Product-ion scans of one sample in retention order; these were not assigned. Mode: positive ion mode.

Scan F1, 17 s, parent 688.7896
73.0304:16.4
87.0458:15.9
89.0611:59.9
124.0810:18.3
133.0861:100.0
177.1119:79.6
221.1386:36.2
265.1651:15.8
267.1700:36.4
688.7841:18.8

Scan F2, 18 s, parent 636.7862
89.0613:70.4
133.0864:100.0
177.1122:80.2
199.1268:23.8
221.1379:44.3
243.1517:20.0
267.1725:22.9
309.1861:17.4
397.2506:18.4
635.0985:16.5

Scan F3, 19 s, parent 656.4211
87.0460:18.4
89.0614:63.9
133.0860:100.0
177.1122:68.0
199.1252:17.1
221.1387:36.4
265.1638:19.5
267.1703:24.4
652.8121:28.5
656.4221:48.3

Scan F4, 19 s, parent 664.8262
89.0611:64.0
133.0859:100.0
177.1123:68.8
199.1261:19.2
221.1381:34.7
265.1664:20.3
660.4197:15.8
661.2205:34.6
661.4195:18.7
664.8241:42.0

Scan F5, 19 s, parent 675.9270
87.0470:18.3
89.0612:58.7
133.0859:100.0
177.1127:72.6
199.1257:24.0
221.1398:36.0
265.1685:23.8
267.1714:32.5
671.4310:21.3
675.9269:65.4

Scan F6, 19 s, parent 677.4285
89.0613:49.6
133.0863:100.0
156.1027:12.6
177.1127:58.8
221.1394:30.0
267.1711:58.8
309.1880:12.5
353.2170:16.9
672.9221:34.5
677.4284:75.3

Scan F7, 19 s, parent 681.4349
89.0613:41.0
133.0858:91.7
177.1126:56.7
221.1378:32.8
265.1642:17.4
267.1711:31.2
309.1931:18.6
664.3472:21.4
678.8595:20.0
681.4291:100.0

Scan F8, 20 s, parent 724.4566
89.0617:30.0
133.0866:59.0
177.1125:37.8
221.1398:13.6
265.1619:22.6
267.1733:24.3
679.4090:13.8
707.3762:100.0
722.2075:12.3
722.8066:11.1

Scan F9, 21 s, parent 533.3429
87.0462:4.3
89.0609:15.0
133.0859:26.3
177.1119:13.2
199.1264:4.7
221.1399:6.3
353.2210:5.9
516.3134:8.5
524.8293:45.0
533.3409:100.0

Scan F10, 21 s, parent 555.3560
87.0454:2.7
89.0612:12.3
133.0857:23.6
177.1116:12.7
221.1392:5.8
265.1664:3.0
397.2475:2.6
538.3267:5.7
546.8426:35.3
555.3553:100.0

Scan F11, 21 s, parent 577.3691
89.0616:12.4
133.0860:19.8
177.1115:12.3
221.1390:6.3
265.1634:2.8
397.2495:2.2
546.8378:2.8
560.3461:5.2
568.8569:32.7
577.3701:100.0

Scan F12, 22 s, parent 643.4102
89.0611:8.0
133.0860:15.1
177.1125:8.7
221.1419:4.1
265.1626:2.6
561.2484:14.3
626.3814:3.5
634.8976:20.5
641.3652:5.2
643.4083:100.0

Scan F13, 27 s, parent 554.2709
89.0602:4.1
131.0706:2.5
133.0855:9.5
177.1117:4.1
208.0136:2.9
277.2202:4.2
374.1027:3.1
456.1930:3.2
549.8702:17.5
554.2733:100.0

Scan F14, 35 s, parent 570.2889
116.9684:11.5
195.0362:100.0
570.2914:69.5

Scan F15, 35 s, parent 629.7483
89.0607:4.8
133.0858:8.4
177.1119:6.3
233.1932:4.9
253.1991:4.8
254.1795:5.2
277.2160:6.5
376.2597:4.2
624.0798:20.0
629.7517:100.0

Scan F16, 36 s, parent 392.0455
195.0452:5.1
197.0390:7.6
277.1768:6.0
302.1904:6.3
376.2593:100.0

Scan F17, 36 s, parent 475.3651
100.1158:9.9
195.0355:7.4
209.1331:4.0
376.2575:63.2
376.2826:9.7
415.1730:3.8
415.2004:13.0
415.2177:5.6
415.2413:5.6
475.3637:100.0

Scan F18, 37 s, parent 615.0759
89.0602:3.4
133.0864:8.0
177.1131:5.8
221.1379:3.4
233.1895:3.4
265.1633:4.2
277.2190:3.2
397.2549:3.2
609.3953:19.3
615.0758:100.0

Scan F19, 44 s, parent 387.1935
175.0148:41.8
231.0805:8.4
275.0687:13.3
331.1310:100.0
387.1949:96.3

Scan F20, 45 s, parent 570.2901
116.9677:12.9
195.0355:100.0
570.2885:78.0

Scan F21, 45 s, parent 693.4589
89.0607:3.8
133.0855:3.1
177.1120:3.3
221.1385:1.6
277.2170:4.7
675.3668:2.8
675.3943:4.3
684.9453:13.3
691.2704:2.9
693.4600:100.0

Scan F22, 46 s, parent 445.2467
59.0635:22.1
59.0721:10.2
163.1271:1.6
195.0377:17.9
209.1994:1.8
356.1880:2.3
445.2474:100.0

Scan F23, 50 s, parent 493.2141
175.0147:10.2
331.1264:37.0
377.0969:9.3
387.1950:15.7
395.1061:50.1
432.8884:12.2
433.1568:39.1
451.1653:100.0
475.1603:10.4
493.2166:81.5

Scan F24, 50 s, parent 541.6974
89.0613:8.1
133.0861:20.7
177.1100:17.1
199.1326:5.2
219.1210:8.7
233.1930:14.5
321.2531:5.3
524.3899:5.1
536.0204:28.0
541.6954:100.0

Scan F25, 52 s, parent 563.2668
59.0638:31.2
195.0374:16.1
260.9973:3.2
393.0904:2.7
449.1519:1.4
563.2660:100.0

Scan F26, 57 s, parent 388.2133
175.0156:25.5
195.0339:15.7
257.1281:12.0
269.1404:12.3
305.1627:13.1
315.1345:82.0
346.2008:14.0
353.2998:26.4
371.1997:99.6
388.2175:100.0

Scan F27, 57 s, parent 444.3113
67.0593:5.0
123.0451:5.3
136.0762:45.4
165.0554:31.4
182.0800:48.9
349.0228:5.1
398.3020:16.1
409.0582:8.2
427.3474:5.6
444.3105:100.0

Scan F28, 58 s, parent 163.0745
51.0269:5.6
53.0439:8.9
77.0422:62.4
95.0527:4.7
105.0352:100.0
163.0759:78.9

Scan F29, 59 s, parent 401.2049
59.0639:100.0
239.1317:11.2
240.1375:19.3
289.0691:21.9
300.1559:9.1
301.1422:10.5
341.0921:37.2
341.1202:18.6
341.1579:14.9
365.2405:9.2

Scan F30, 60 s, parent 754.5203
133.0868:2.9
134.0893:1.7
362.3160:1.2
697.3998:2.5
701.4477:1.8
736.4770:2.2
737.4890:11.4
748.8177:2.1
752.1243:1.3
754.5231:100.0

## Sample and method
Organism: Rattus norvegicus
Study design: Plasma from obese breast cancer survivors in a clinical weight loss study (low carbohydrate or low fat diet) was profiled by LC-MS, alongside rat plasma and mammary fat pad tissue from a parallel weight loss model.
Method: QTOF positive mode
Material: mammary gland fat pad
Data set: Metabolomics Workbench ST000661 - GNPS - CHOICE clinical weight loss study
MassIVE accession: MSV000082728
